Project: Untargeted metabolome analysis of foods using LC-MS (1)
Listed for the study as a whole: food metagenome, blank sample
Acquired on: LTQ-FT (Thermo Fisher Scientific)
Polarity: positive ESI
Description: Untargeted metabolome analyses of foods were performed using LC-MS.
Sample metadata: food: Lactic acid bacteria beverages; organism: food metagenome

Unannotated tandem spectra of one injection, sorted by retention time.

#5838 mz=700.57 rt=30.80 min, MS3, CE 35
197.0280 5
230.1259 5
402.3675 6
540.7369 7
603.2062 14
618.5445 62
621.2752 40
628.6544 14
629.9495 20
633.3236 100
639.3830 64
660.8845 45
664.5789 42
682.6264 32
685.2332 42
688.5073 65
690.8288 8

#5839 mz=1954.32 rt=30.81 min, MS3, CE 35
1494.1477 2
1743.7236 8
1794.0654 5
1800.5017 6
1832.0027 7
1847.9138 22
1856.5400 2
1857.6958 3
1858.8079 6
1873.1377 18
1874.0544 1
1875.8167 4
1878.6572 2
1880.8240 1
1885.9558 2
1890.3464 2
1893.5022 5
1895.3394 4
1899.1958 1
1900.5261 1
1906.7566 1
1911.1841 1
1914.2078 1
1915.3521 1
1919.2646 4
1923.3159 20
1927.1731 6
1930.2495 11
1933.5173 3
1935.2598 1
1940.3425 2
1942.0071 7
1946.1116 3
1948.5813 11
1949.5212 9
1952.5332 100

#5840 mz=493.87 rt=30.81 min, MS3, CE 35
161.8437 3
185.1442 5
336.3872 23
368.3768 5
371.2301 23
372.1171 6
379.8012 100
394.8493 100
397.6117 7
403.7658 10
412.7111 66
433.8180 8
435.3979 17
449.3047 12
457.7910 13
465.4579 4
475.8586 29
484.6874 3

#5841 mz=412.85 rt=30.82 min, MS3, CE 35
120.2103 5
207.3255 1
235.1268 15
261.0728 4
285.5808 1
325.6975 3
336.2904 8
354.1906 13
359.1382 4
368.0777 11
379.8652 67
385.7957 18
394.7492 41
395.3550 9
403.7287 100

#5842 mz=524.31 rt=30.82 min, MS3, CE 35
184.4583 1
199.1379 5
213.2298 6
237.4451 3
294.2078 4
298.2894 4
312.0436 6
321.9407 13
324.2498 12
340.1371 16
365.2058 7
375.2440 1
392.5089 4
393.4470 10
409.4063 10
411.3021 20
427.5817 9
437.1844 14
480.3188 2
494.4054 5
496.3243 20
506.3927 100
507.2391 2

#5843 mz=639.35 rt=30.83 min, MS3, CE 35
203.9865 4
227.1033 11
264.3495 8
315.9024 10
340.1756 7
410.5347 44
411.8372 67
437.0272 14
455.1826 70
478.3574 15
488.2484 21
506.1650 14
507.9579 14
524.2628 35
526.1855 7
534.2756 19
552.3162 6
588.5248 12
595.3195 11
603.5735 10
611.2339 24
621.1937 100
621.8297 46

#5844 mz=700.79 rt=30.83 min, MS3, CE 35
328.9822 5
478.0007 3
535.8745 3
561.9248 6
567.1353 12
568.2175 3
580.7484 1
583.4739 7
585.2394 6
593.4757 3
596.4201 5
613.1651 7
618.8609 6
621.3582 16
627.4825 8
628.9349 49
629.9443 3
630.7543 4
633.2102 100
634.1270 5
635.2683 5
639.4042 26
640.5314 25
641.4964 3
642.5407 2
646.6826 6
657.6218 7
662.7870 2
666.7180 3
667.4164 3
676.6334 30
682.8699 56
685.6727 8
688.8768 48

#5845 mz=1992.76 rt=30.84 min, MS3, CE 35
1746.8962 5
1819.6519 12
1845.6697 6
1848.6694 37
1888.9478 18
1897.6543 20
1906.7922 5
1908.2766 14
1919.9941 7
1924.9541 8
1926.8928 7
1928.0010 5
1929.1467 20
1931.9451 48
1936.0872 23
1940.7781 7
1943.9988 4
1948.1094 5
1949.9480 5
1951.1973 8
1959.2751 20
1960.8965 39
1962.0085 6
1964.4800 6
1966.0320 6
1970.2913 54
1975.7268 7
1976.8823 59
1980.1606 10
1981.6550 47
1983.0659 35
1983.7605 7
1986.2158 21
1987.6284 15
1988.4915 100
1989.3582 5

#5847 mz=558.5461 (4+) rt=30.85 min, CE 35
518.2856 8
545.5983 5
597.0483 3
618.6198 5
628.6841 10
633.4054 8
639.3004 11
640.4585 6
646.7025 8
650.9504 4
657.0361 5
662.9937 5
666.7994 3
683.0766 9
684.0895 4
685.0548 7
688.6688 13
690.7831 16
694.7024 69
700.0646 3
700.7004 100
701.9750 3
949.3030 3
958.1651 3
958.8641 3
1922.7434 5
1956.5729 4
1967.7258 6
1970.9612 4
1971.7789 9
1981.6671 13
1987.2727 13
1989.2184 7
1990.1276 6
1991.9338 9
1995.3621 7

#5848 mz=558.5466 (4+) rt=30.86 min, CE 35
518.2820 5
545.3425 7
546.8822 6
618.9034 8
628.7376 5
639.3263 12
657.1166 6
671.3655 9
682.7151 9
684.7870 5
688.6412 17
690.7422 25
694.6863 60
700.6040 100
958.2883 6
1702.5100 5
1875.5731 20
1897.5641 6
1915.1698 15
1918.3038 6
1926.1628 21
1939.2797 20
1945.3195 76
1953.9489 9
1954.6024 6
1957.0170 12
1960.8182 14
1962.5035 12
1965.3866 20
1966.4576 13
1969.5663 53
1985.7404 56
1988.2628 34
1991.1300 10
1993.3578 5
1996.8752 15

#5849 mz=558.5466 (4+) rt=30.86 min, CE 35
513.7879 5
518.2141 10
545.3833 6
628.5290 7
633.3664 9
639.2142 8
641.0772 4
646.4371 8
647.0754 6
662.9715 11
677.1154 11
678.1044 5
682.5785 4
683.3853 6
684.5836 5
688.7029 17
690.7696 18
694.5866 51
695.2967 10
700.7396 100
958.3509 5
1934.2068 3
1942.8171 5
1956.9851 3
1960.6135 13
1961.4701 4
1965.0067 6
1967.9352 12
1971.3528 8
1973.7999 3
1982.4182 4
1986.1604 11
1990.2172 6
1993.8806 8
1995.2733 5
1997.5807 19

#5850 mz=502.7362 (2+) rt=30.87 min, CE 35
257.1091 2
368.4054 4
377.3179 6
379.8661 21
382.7826 1
388.3523 1
394.7030 17
395.3215 8
401.9975 1
403.7329 4
404.3535 3
412.9722 66
421.7721 18
422.4208 2
444.8391 5
458.9232 1
466.1049 3
475.6683 3
484.7353 29
485.3410 11
490.7447 4
493.8393 100
496.2339 2
522.5336 1
562.3080 1
588.1851 15
593.9083 2
680.2420 2
728.0778 3
748.0797 2
770.3361 3
797.5968 1
842.6445 3
843.4073 2
857.2239 2
911.7383 7
